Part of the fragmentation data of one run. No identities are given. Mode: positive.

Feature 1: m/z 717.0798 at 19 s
++++ over 50%: 315.079,381.025 | +++ 15 to 50%: 112.896,199.990,269.048,337.067,359.043,403.008 | ++ 4 to 15%: 114.894,717.080

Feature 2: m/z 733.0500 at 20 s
++++ over 50%: 315.079 | +++ 15 to 50%: 112.895,353.035,359.044,375.016,396.999 | ++ 4 to 15%: 114.894,269.052,316.087,337.067

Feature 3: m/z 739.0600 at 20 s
++++ over 50%: 315.079 | +++ 15 to 50%: 112.896,199.990,381.024,403.007 | ++ 4 to 15%: 114.894,269.052,331.058,353.041,359.051

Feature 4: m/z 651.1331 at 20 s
++++ over 50%: 315.079 | +++ 15 to 50%: 359.043 | ++ 4 to 15%: 269.048,316.082,360.046

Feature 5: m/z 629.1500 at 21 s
++++ over 50%: 337.061 | +++ 15 to 50%: 315.079 | ++ 4 to 15%: 204.024,338.064

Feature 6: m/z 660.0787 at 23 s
++++ over 50%: 315.079 | ++ 4 to 15%: 182.045,316.082,369.011

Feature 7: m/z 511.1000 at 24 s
++++ over 50%: 331.044 | +++ 15 to 50%: 225.054,243.068,287.054 | ++ 4 to 15%: 269.047,305.069,332.052,337.065,346.013,381.030

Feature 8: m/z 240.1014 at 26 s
++++ over 50%: 240.101 | + up to 4%: 56.966,120.967,128.047,151.985,172.954,222.044

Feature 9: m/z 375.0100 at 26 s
++++ over 50%: 375.016 | +++ 15 to 50%: 80.948 | ++ 4 to 15%: 120.082,166.088,210.053,276.887,287.058,303.036 | + up to 4%: 71.925,82.946

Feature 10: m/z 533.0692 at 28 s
++++ over 50%: 324.001 | +++ 15 to 50%: 222.043,264.987,367.992,369.111 | ++ 4 to 15%: 239.012,251.983,280.015,325.009,369.004

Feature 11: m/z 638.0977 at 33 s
++++ over 50%: 160.060,293.097 | +++ 15 to 50%: 132.065 | ++ 4 to 15%: 161.065

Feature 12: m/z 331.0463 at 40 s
++++ over 50%: 225.055,243.064,287.054,331.048 | +++ 15 to 50%: 56.966,199.078,261.057,269.048,305.070 | ++ 4 to 15%: 130.066

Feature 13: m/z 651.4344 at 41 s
++++ over 50%: 261.054 | +++ 15 to 50%: 279.069,447.134 | ++ 4 to 15%: 188.072,262.060,315.082,316.064,332.709,388.855,448.144

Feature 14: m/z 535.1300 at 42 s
++++ over 50%: 331.044 | +++ 15 to 50%: 225.058,243.068,287.054 | ++ 4 to 15%: 188.073,249.064,269.046,288.060,305.070,332.050

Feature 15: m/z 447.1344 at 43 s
++++ over 50%: 261.054 | +++ 15 to 50%: 279.069 | ++ 4 to 15%: 188.073,217.065,235.076,261.028,262.060,402.118,430.116

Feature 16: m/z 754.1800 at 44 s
++++ over 50%: 188.070,205.097 | +++ 15 to 50%: 346.010 | ++ 4 to 15%: 146.061,189.076,206.102,302.023

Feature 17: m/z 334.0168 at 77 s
++++ over 50%: 224.023,287.984 | +++ 15 to 50%: 242.036,306.000 | ++ 4 to 15%: 103.062,108.144,178.019,180.036,206.015,232.010

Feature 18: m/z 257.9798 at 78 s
++++ over 50%: 234.951 | +++ 15 to 50%: 62.982,104.108,194.019,194.946,210.044,217.963,254.037 | ++ 4 to 15%: 235.953,236.023

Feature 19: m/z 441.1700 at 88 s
++++ over 50%: 395.158 | +++ 15 to 50%: 321.126,396.169 | ++ 4 to 15%: 103.120,193.229,239.224,379.145

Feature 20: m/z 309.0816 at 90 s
++++ over 50%: 309.082 | +++ 15 to 50%: 130.051,191.042,263.087,286.925 | ++ 4 to 15%: 70.990,71.056,132.082,173.032,265.095

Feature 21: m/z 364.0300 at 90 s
++++ over 50%: 274.039 | +++ 15 to 50%: 275.046 | ++ 4 to 15%: 57.070,149.025,186.982,259.886

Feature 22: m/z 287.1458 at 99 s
++++ over 50%: 287.146 | ++ 4 to 15%: 86.097,90.977,220.937,237.911,263.907 | + up to 4%: 84.988

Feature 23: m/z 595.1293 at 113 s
++++ over 50%: 317.046 | +++ 15 to 50%: 318.054,485.313 | ++ 4 to 15%: 319.047,486.311

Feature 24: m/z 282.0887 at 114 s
++++ over 50%: 124.087,206.039 | +++ 15 to 50%: 108.044,125.091,158.007,207.042,282.089 | ++ 4 to 15%: 92.049,159.010,205.047

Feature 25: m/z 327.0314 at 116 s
++++ over 50%: 199.028,262.989,281.000 | +++ 15 to 50%: 181.017,263.904,286.010 | ++ 4 to 15%: 244.981,281.918,282.007,304.019

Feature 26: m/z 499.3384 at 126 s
++++ over 50%: 102.091,198.149 | +++ 15 to 50%: 100.077,499.338 | ++ 4 to 15%: 199.155

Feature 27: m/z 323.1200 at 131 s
++++ over 50%: 323.122 | ++ 4 to 15%: 287.148 | + up to 4%: 50.956,111.080,120.081,244.150

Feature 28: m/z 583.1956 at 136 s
++++ over 50%: 203.070 | +++ 15 to 50%: 168.138 | ++ 4 to 15%: 84.081,204.076,216.124,379.106

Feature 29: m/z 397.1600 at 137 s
++++ over 50%: 397.160 | + up to 4%: 361.190,362.194

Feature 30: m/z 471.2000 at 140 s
++++ over 50%: 471.197 | ++ 4 to 15%: 435.220 | + up to 4%: 108.045,113.022,156.077,311.080,353.096,436.231

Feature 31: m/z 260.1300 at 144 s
++++ over 50%: 219.099 | +++ 15 to 50%: 220.102 | ++ 4 to 15%: 116.072,211.030,229.040

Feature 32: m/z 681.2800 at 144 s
++++ over 50%: 152.071,285.122,429.165 | +++ 15 to 50%: 224.109,267.112,284.130,411.164 | ++ 4 to 15%: 266.120,286.129,430.175

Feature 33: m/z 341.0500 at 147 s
++++ over 50%: 251.059,295.049 | +++ 15 to 50%: 269.069,277.041,296.055 | ++ 4 to 15%: 151.074,225.082,233.050,252.065,313.061

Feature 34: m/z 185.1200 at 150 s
++++ over 50%: 84.960 | +++ 15 to 50%: 55.935,102.970,123.945,162.007,163.940,181.951 | ++ 4 to 15%: 117.980,128.951,143.997

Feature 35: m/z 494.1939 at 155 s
++++ over 50%: 203.070 | +++ 15 to 50%: 299.106 | ++ 4 to 15%: 51.058,212.766,315.136,318.175,320.153,347.163,462.172

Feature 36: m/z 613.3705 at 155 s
++++ over 50%: 198.149,216.126 | +++ 15 to 50%: 100.077 | ++ 4 to 15%: 89.972,100.070,159.067,215.222,251.870,572.608,613.379

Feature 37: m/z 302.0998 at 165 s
++++ over 50%: 255.113,256.100 | +++ 15 to 50%: 130.051,194.943,200.094,228.106,257.104,284.189 | ++ 4 to 15%: 162.056,237.911

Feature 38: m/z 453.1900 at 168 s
++++ over 50%: 453.186 | ++ 4 to 15%: 417.209 | + up to 4%: 418.220

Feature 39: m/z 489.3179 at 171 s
++++ over 50%: 102.091 | +++ 15 to 50%: 123.118,489.325 | ++ 4 to 15%: 345.191,445.429

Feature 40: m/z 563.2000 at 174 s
++++ over 50%: 563.199 | ++ 4 to 15%: 89.060,527.231 | + up to 4%: 88.935,99.081,168.211,170.207,209.844,345.196,527.159

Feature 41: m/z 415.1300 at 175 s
++++ over 50%: 415.126 | ++ 4 to 15%: 173.220,347.861,365.872,375.858 | + up to 4%: 51.950,74.894,78.051,82.997,294.151

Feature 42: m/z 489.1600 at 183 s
++++ over 50%: 489.163 | ++ 4 to 15%: 211.954,269.919,314.174,325.082,343.796,377.685

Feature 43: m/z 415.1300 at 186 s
++++ over 50%: 181.088,415.126 | +++ 15 to 50%: 299.143,309.101,375.858 | ++ 4 to 15%: 182.091,347.863,355.106,365.875,393.870

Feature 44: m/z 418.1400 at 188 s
++++ over 50%: 287.143,299.137,331.111,418.143 | +++ 15 to 50%: 269.078,271.089,316.087,329.101,340.171,374.153

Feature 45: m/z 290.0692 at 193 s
++++ over 50%: 267.053,285.064 | +++ 15 to 50%: 201.055 | ++ 4 to 15%: 56.965,241.075,249.047,252.034,268.057,286.067

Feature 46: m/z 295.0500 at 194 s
++++ over 50%: 267.053,285.064 | +++ 15 to 50%: 232.928 | ++ 4 to 15%: 56.966,250.943,254.950,255.064,268.057,286.072

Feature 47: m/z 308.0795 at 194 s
++++ over 50%: 267.053,285.063 | +++ 15 to 50%: 81.071,102.091,165.091,252.011,263.947,268.061 | ++ 4 to 15%: 123.118,286.924

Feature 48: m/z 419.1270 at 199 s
++++ over 50%: 135.080,316.087 | +++ 15 to 50%: 173.096,230.064,235.113,271.093,317.089,401.143 | ++ 4 to 15%: 107.050,133.066

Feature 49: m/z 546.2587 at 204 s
++++ over 50%: 197.081 | ++ 4 to 15%: 198.087

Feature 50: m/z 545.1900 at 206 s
++++ over 50%: 545.189 | ++ 4 to 15%: 89.060,184.075,197.083,327.182,509.218 | + up to 4%: 76.910,357.200

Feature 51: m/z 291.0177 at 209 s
++++ over 50%: 133.065 | +++ 15 to 50%: 55.935,132.066,160.060,268.002 | ++ 4 to 15%: 134.068,183.011,210.000,224.016,286.013

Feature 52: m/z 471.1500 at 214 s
++++ over 50%: 471.152 | ++ 4 to 15%: 435.184 | + up to 4%: 102.092,123.118,145.050,224.773,241.842,283.062,395.760,425.704

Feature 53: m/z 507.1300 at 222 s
++++ over 50%: 507.128 | ++ 4 to 15%: 81.070,89.060,100.970,123.118,285.201,299.357,418.928,443.154,471.160

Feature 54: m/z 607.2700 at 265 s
++++ over 50%: 607.264 | ++ 4 to 15%: 57.995,59.006,101.061,130.125,146.868,184.075,242.838,284.791,487.244

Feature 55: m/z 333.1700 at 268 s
++++ over 50%: 287.116,333.167 | +++ 15 to 50%: 243.127,269.105,288.119 | ++ 4 to 15%: 261.141,270.111,291.125,292.124,305.128

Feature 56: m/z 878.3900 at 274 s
++++ over 50%: 308.124 | +++ 15 to 50%: 184.076,309.133 | ++ 4 to 15%: 70.066,84.081,120.082

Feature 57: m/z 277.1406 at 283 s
++++ over 50%: 213.923 | +++ 15 to 50%: 231.933,236.938 | ++ 4 to 15%: 55.935,183.912,201.923,203.938,204.044,214.923,277.145

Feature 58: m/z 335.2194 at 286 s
++++ over 50%: 335.218 | +++ 15 to 50%: 184.075,317.214 | ++ 4 to 15%: 76.045,213.161,273.150,288.144,311.181

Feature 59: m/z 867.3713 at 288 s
++++ over 50%: 453.167 | +++ 15 to 50%: 437.193,454.170 | ++ 4 to 15%: 86.097,184.075,438.204,455.176

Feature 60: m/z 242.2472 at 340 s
++++ over 50%: 242.251 | ++ 4 to 15%: 55.055,57.070,69.070,70.065,71.086,83.086,84.081,97.101 | + up to 4%: 224.237

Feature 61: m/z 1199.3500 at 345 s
++++ over 50%: 184.073 | +++ 15 to 50%: 86.096,146.982 | ++ 4 to 15%: 125.001,185.079

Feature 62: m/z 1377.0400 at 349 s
++++ over 50%: 184.073 | +++ 15 to 50%: 86.096,146.982 | ++ 4 to 15%: 125.001,185.077

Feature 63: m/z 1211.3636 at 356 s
++++ over 50%: 86.096,146.982,184.073

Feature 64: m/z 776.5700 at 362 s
++++ over 50%: 184.073 | +++ 15 to 50%: 86.096 | ++ 4 to 15%: 125.001,146.982,185.079

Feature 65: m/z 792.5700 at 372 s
++++ over 50%: 184.073 | +++ 15 to 50%: 86.096 | ++ 4 to 15%: 125.000,146.982

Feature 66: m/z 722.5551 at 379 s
++++ over 50%: 722.553 | +++ 15 to 50%: 184.074 | ++ 4 to 15%: 81.071,86.097,107.065,143.982,357.280,361.278,536.617,594.565

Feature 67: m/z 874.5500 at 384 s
++++ over 50%: 146.982,184.073 | +++ 15 to 50%: 86.096 | ++ 4 to 15%: 81.071,95.086

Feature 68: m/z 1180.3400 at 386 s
++++ over 50%: 146.982,184.073 | +++ 15 to 50%: 86.096 | ++ 4 to 15%: 125.001,185.079

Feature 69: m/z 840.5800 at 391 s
++++ over 50%: 184.073 | +++ 15 to 50%: 86.096,146.982 | ++ 4 to 15%: 69.070,185.079

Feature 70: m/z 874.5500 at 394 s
++++ over 50%: 146.982,184.073 | +++ 15 to 50%: 86.096 | ++ 4 to 15%: 81.070,625.526

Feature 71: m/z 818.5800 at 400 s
++++ over 50%: 184.073 | +++ 15 to 50%: 86.096,146.982 | ++ 4 to 15%: 125.000,185.077

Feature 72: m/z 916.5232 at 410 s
++++ over 50%: 146.982 | +++ 15 to 50%: 86.096 | ++ 4 to 15%: 67.055,81.070,87.101,95.086,184.075,597.497,598.497,780.559

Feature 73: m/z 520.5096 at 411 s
++++ over 50%: 184.076,280.263,502.498,520.517 | +++ 15 to 50%: 67.055,69.071,83.086,503.509 | ++ 4 to 15%: 55.055,93.070

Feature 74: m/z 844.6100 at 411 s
++++ over 50%: 184.073 | +++ 15 to 50%: 86.096,146.982 | ++ 4 to 15%: 57.071,185.079

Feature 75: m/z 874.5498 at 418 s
++++ over 50%: 146.982 | +++ 15 to 50%: 86.096,184.073 | ++ 4 to 15%: 95.086,623.513

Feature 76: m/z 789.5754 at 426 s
++++ over 50%: 184.073 | +++ 15 to 50%: 86.096,146.982,185.077 | ++ 4 to 15%: 125.000,186.078

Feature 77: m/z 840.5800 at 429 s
++++ over 50%: 146.982,184.073 | +++ 15 to 50%: 86.096 | ++ 4 to 15%: 125.001,185.079

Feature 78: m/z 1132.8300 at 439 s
++++ over 50%: 86.096,146.982,184.073 | ++ 4 to 15%: 223.138,292.302,371.007,542.505,543.503,666.488

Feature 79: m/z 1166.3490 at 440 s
++++ over 50%: 86.096,146.982,184.073 | ++ 4 to 15%: 57.071,81.070,185.078

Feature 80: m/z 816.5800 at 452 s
++++ over 50%: 184.073 | +++ 15 to 50%: 86.096,146.982 | ++ 4 to 15%: 57.070,69.070,83.086,185.077

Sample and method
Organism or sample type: Homo sapiens
Acquired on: Q Exactive
Preparation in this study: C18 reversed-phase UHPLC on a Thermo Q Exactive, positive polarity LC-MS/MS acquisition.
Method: C18 RP-UHPLC, positive mode, Q Exactive
Material: blood plasma
Dataset: ONR HumanStudy
Repository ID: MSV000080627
